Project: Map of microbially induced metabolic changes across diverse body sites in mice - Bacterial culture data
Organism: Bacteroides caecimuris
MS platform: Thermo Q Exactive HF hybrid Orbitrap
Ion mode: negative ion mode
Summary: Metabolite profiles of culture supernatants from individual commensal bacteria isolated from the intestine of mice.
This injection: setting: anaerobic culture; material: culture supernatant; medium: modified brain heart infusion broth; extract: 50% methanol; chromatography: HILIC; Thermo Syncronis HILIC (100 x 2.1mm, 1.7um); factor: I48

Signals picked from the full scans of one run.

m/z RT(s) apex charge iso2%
115.003 511 2.8e4 - -
132.867 511 2.5e4 - -
343.233 511 2.3e4 - -
188.067 511 2.1e4 - -
350.182 511 1.6e4 - -
229.011 512 9.5e4 - -
524.245 512 8.7e4 - -
171.910 512 3.7e4 - -
396.187 512 3.5e4 - -
429.197 512 2.0e4 - -
355.233 512 1.9e4 - -
362.119 512 1.7e4 - -
334.124 513 1.1e5 - -
354.177 513 1.0e5 1 5
257.124 513 6.8e4 1 7
136.891 513 4.8e4 - -
78.959 513 4.1e4 - -
147.029 513 3.6e4 - -
165.018 513 3.4e4 - -
290.098 513 2.8e4 - -
238.993 513 2.0e4 - -
298.150 513 1.7e4 - -
371.155 514 1.2e5 - -
260.087 514 1.2e5 1 -
575.229 514 7.5e4 - -
222.048 514 7.0e4 - -
236.022 514 6.7e4 - -
140.011 514 4.3e4 - -
133.014 514 4.3e4 - -
549.277 514 3.8e4 1 -
309.004 514 3.0e4 - -
112.040 514 1.9e4 - -
415.229 514 1.6e4 - -
331.124 514 1.4e4 - -
381.187 514 1.4e4 - -
395.203 514 1.0e5 1 -
444.226 514 1.0e5 1 -
253.986 514 9.8e4 - -
673.266 514 9.4e4 1 -
272.171 514 8.7e4 - -
276.137 514 8.5e4 - -
333.140 514 6.0e4 - -
309.130 514 4.8e4 - -
191.986 514 4.7e4 - -
420.233 514 4.5e4 - -
155.058 514 4.3e4 - -
93.045 514 4.1e4 - -
209.997 514 3.0e4 - -
215.066 514 2.8e4 - -
688.349 514 2.7e4 - -
423.161 514 2.3e4 2 -
110.072 514 2.1e4 - -
257.064 515 6.3e4 - -
359.228 515 5.8e4 1 -
203.928 515 5.2e4 1 -
114.949 515 4.9e4 - -
200.933 515 2.2e4 - -
100.914 515 1.7e4 - -
84.938 515 1.5e4 - -
248.904 515 1.4e4 - -
430.229 515 1.4e4 - -
698.308 515 1.3e4 - -
289.114 515 1.3e4 - -
341.218 516 8.8e4 1 -
374.130 516 8.1e4 - -
711.402 516 2.8e4 - -
243.061 516 2.8e4 - -
159.938 516 2.0e4 - -
382.171 516 1.6e4 - -
509.163 516 1.5e4 - -
686.360 516 1.4e4 - -
373.219 516 1.3e4 - -
301.187 516 6.5e4 - -
488.197 516 6.1e4 - -
502.250 516 4.6e4 - -
372.223 516 4.5e4 1 -
335.156 516 2.9e4 - -
379.172 516 2.7e4 - -
308.160 516 2.2e4 - -
315.202 517 1.1e5 1 -
332.030 517 9.6e4 - -
161.045 517 9.0e4 1 -
137.035 517 6.8e4 - -
201.033 517 5.7e4 - -
333.058 517 5.3e4 - -
306.093 517 4.9e4 - -
322.150 517 4.7e4 - -
147.066 517 4.6e4 - -
386.239 517 4.2e4 - -
359.192 517 4.0e4 - -
207.050 517 3.8e4 - -
228.020 517 3.4e4 - -
133.050 517 3.1e4 - -
90.027 517 3.0e4 - -
291.027 517 2.8e4 - -
340.161 517 2.8e4 - -
168.066 517 2.6e4 - -
404.140 517 2.4e4 - -
469.276 517 2.1e4 - -
114.055 517 2.1e4 - -
